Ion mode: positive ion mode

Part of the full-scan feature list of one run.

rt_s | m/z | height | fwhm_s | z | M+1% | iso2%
1116 | 380.836 | 2.3e1 | 6 | - | - | -
1116 | 378.847 | 1.1e1 | 7 | - | - | -
1116 | 604.627 | 6.1e0 | 6 | - | - | -
1117 | 339.813 | 2.1e1 | 9 | - | - | -
1117 | 178.986 | 1.1e1 | 7 | - | - | -
1118 | 201.009 | 1.4e1 | 12 | - | - | -
1118 | 195.914 | 1.4e1 | 8 | - | - | -
1119 | 384.837 | 2.5e1 | 5 | - | - | -
1119 | 436.740 | 6.1e0 | 7 | - | - | -
1119 | 128.027 | 6.1e0 | 12 | - | - | -
1120 | 144.959 | 2.0e1 | 6 | - | - | -
1120 | 378.839 | 1.4e1 | 6 | - | - | -
1121 | 381.837 | 2.2e1 | 19 | - | - | -
1121 | 386.833 | 2.1e1 | 8 | - | - | -
1122 | 377.841 | 1.4e1 | 9 | - | - | -
1122 | 259.845 | 1.3e1 | 7 | - | - | -
1122 | 221.083 | 1.1e1 | 7 | - | - | -
1122 | 452.746 | 1.1e1 | 10 | - | - | -
1122 | 223.992 | 1.0e1 | 10 | - | - | -
1123 | 479.705 | 1.2e1 | 7 | - | - | -
1123 | 403.811 | 9.3e0 | 11 | - | - | -
1124 | 103.961 | 1.7e1 | 10 | - | - | -
1124 | 195.909 | 1.4e1 | 10 | - | - | -
1124 | 188.976 | 1.0e1 | 8 | - | - | -
1124 | 343.891 | 8.2e0 | 12 | - | - | -
1125 | 146.955 | 1.7e1 | 13 | - | - | -
1125 | 116.950 | 1.5e1 | 9 | - | - | -
1125 | 138.971 | 1.5e1 | 6 | - | - | -
1125 | 124.957 | 1.1e1 | 20 | - | - | -
1125 | 108.960 | 9.1e0 | 13 | - | - | -
1125 | 291.875 | 7.4e0 | 7 | - | - | -
1126 | 448.761 | 1.0e1 | 10 | - | - | -
1127 | 382.839 | 2.6e1 | 7 | - | - | -
1128 | 147.950 | 2.6e1 | 12 | - | - | -
1128 | 281.051 | 2.0e1 | 16 | - | - | -
1128 | 301.859 | 1.5e1 | 10 | - | - | -
1128 | 441.771 | 8.9e0 | 9 | - | - | -
1129 | 236.939 | 1.2e1 | 18 | - | - | -
1130 | 341.809 | 2.1e1 | 17 | - | - | -
1130 | 258.871 | 1.9e1 | 10 | - | - | -
1130 | 259.854 | 1.4e1 | 7 | - | - | -
1131 | 107.948 | 6.1e0 | 6 | - | - | -
1132 | 298.858 | 1.3e1 | 11 | - | - | -
1133 | 384.838 | 1.9e1 | 12 | - | - | -
1133 | 339.819 | 1.5e1 | 9 | - | - | -
1133 | 195.915 | 1.3e1 | 7 | - | - | -
1133 | 344.815 | 1.1e1 | 6 | - | - | -
1133 | 603.618 | 6.1e0 | 9 | - | - | -
1135 | 303.871 | 2.2e1 | 8 | - | - | -
1135 | 161.968 | 1.7e1 | 36 | - | - | -
1135 | 342.818 | 1.2e1 | 30 | - | - | -
1135 | 250.861 | 8.3e0 | 9 | - | - | -
1135 | 440.738 | 5.1e0 | 8 | - | - | -
1136 | 298.081 | 1.2e1 | 8 | - | - | -
1136 | 406.745 | 1.1e1 | 8 | - | - | -
1136 | 304.851 | 1.1e1 | 8 | - | - | -
1136 | 256.856 | 9.3e0 | 15 | - | - | -
1137 | 116.953 | 1.7e1 | 8 | - | - | -
1137 | 405.743 | 1.6e1 | 9 | - | - | -
1138 | 100.958 | 1.4e1 | 7 | - | - | -
1138 | 183.960 | 8.1e0 | 7 | - | - | -
1139 | 156.969 | 1.4e1 | 18 | - | - | -
1139 | 452.766 | 1.3e1 | 10 | - | - | -
1139 | 105.961 | 9.1e0 | 9 | - | - | -
1139 | 300.854 | 9.0e0 | 10 | - | - | -
1140 | 159.965 | 1.6e1 | 11 | - | - | -
1140 | 480.686 | 1.3e1 | 9 | - | - | -
1140 | 299.854 | 1.2e1 | 11 | - | - | -
1140 | 110.977 | 9.1e0 | 5 | - | - | -
1141 | 107.952 | 8.1e0 | 8 | - | - | -
1141 | 547.640 | 6.1e0 | 8 | - | - | -
1142 | 221.080 | 1.4e1 | 11 | - | - | -
1142 | 103.963 | 1.4e1 | 10 | - | - | -
1142 | 381.836 | 9.5e0 | 7 | - | - | -
1142 | 118.943 | 9.1e0 | 13 | - | - | -
1142 | 665.560 | 4.1e0 | 10 | - | - | -
1144 | 252.855 | 9.1e0 | 9 | - | - | -
1144 | 102.960 | 8.1e0 | 12 | - | - | -
1145 | 108.963 | 1.5e1 | 18 | - | - | -
1145 | 386.829 | 1.2e1 | 7 | - | - | -
1145 | 100.954 | 6.5e0 | 8 | - | - | -
1145 | 753.546 | 6.1e0 | 8 | - | - | -
1145 | 149.027 | 4.6e0 | 7 | - | - | -
1146 | 113.962 | 2.3e1 | 12 | - | - | -
1146 | 135.945 | 2.3e1 | 10 | - | - | -
1146 | 223.064 | 2.2e1 | 7 | - | - | -
1146 | 185.982 | 2.1e1 | 10 | - | - | -
1146 | 285.825 | 1.7e1 | 9 | - | - | -
1146 | 359.834 | 9.1e0 | 11 | - | - | -
1147 | 155.004 | 1.7e1 | 8 | - | - | -
1148 | 124.956 | 9.1e0 | 24 | - | - | -
1149 | 125.963 | 1.9e1 | 10 | - | - | -
1149 | 407.750 | 1.6e1 | 10 | - | - | -
1149 | 161.970 | 1.5e1 | 9 | - | - | -
1149 | 118.947 | 8.3e0 | 7 | - | - | -
1149 | 107.953 | 6.1e0 | 8 | - | - | -
1150 | 100.972 | 1.1e1 | 10 | - | - | -
1150 | 342.802 | 8.4e0 | 7 | - | - | -
1151 | 257.847 | 1.0e1 | 8 | - | - | -
1152 | 159.961 | 1.6e1 | 7 | - | - | -
1152 | 107.950 | 1.0e1 | 8 | - | - | -
1152 | 109.967 | 5.1e0 | 9 | - | - | -
1154 | 116.954 | 1.8e1 | 20 | - | - | -
1154 | 341.814 | 1.5e1 | 9 | - | - | -
1154 | 487.757 | 7.3e0 | 6 | - | - | -
1155 | 385.835 | 1.4e1 | 8 | - | - | -
1155 | 128.029 | 1.2e1 | 27 | - | - | -
1155 | 221.081 | 1.2e1 | 13 | - | - | -
1156 | 138.975 | 1.4e1 | 5 | - | - | -
1156 | 187.976 | 1.0e1 | 7 | - | - | -
1157 | 130.969 | 2.3e1 | 5 | - | - | -
1158 | 118.945 | 1.1e1 | 6 | - | - | -
1158 | 113.940 | 1.1e1 | 28 | - | - | -
1158 | 347.880 | 9.9e0 | 6 | - | - | -
1158 | 308.881 | 7.1e0 | 8 | - | - | -
1159 | 281.046 | 2.4e1 | 12 | - | - | -
1159 | 149.947 | 1.1e1 | 7 | - | - | -
1159 | 405.727 | 7.3e0 | 8 | - | - | -
1159 | 662.553 | 4.1e0 | 6 | - | - | -
1160 | 343.811 | 1.7e1 | 6 | - | - | -
1160 | 383.844 | 1.6e1 | 11 | - | - | -
1160 | 451.779 | 1.0e1 | 4 | - | - | -
1161 | 163.938 | 1.6e1 | 6 | - | - | -
1161 | 103.964 | 1.5e1 | 9 | - | - | -
1161 | 300.869 | 1.3e1 | 10 | - | - | -
1161 | 223.981 | 8.1e0 | 11 | - | - | -
1162 | 163.965 | 1.3e1 | 8 | - | - | -
1162 | 110.976 | 9.1e0 | 7 | - | - | -
1162 | 444.764 | 8.1e0 | 7 | - | - | -
1162 | 107.949 | 6.1e0 | 8 | - | - | -
1162 | 480.690 | 3.6e0 | 7 | - | - | -
1163 | 223.069 | 2.1e1 | 6 | - | - | -
1164 | 388.823 | 7.9e0 | 8 | - | - | -
1166 | 183.959 | 5.1e0 | 6 | - | - | -
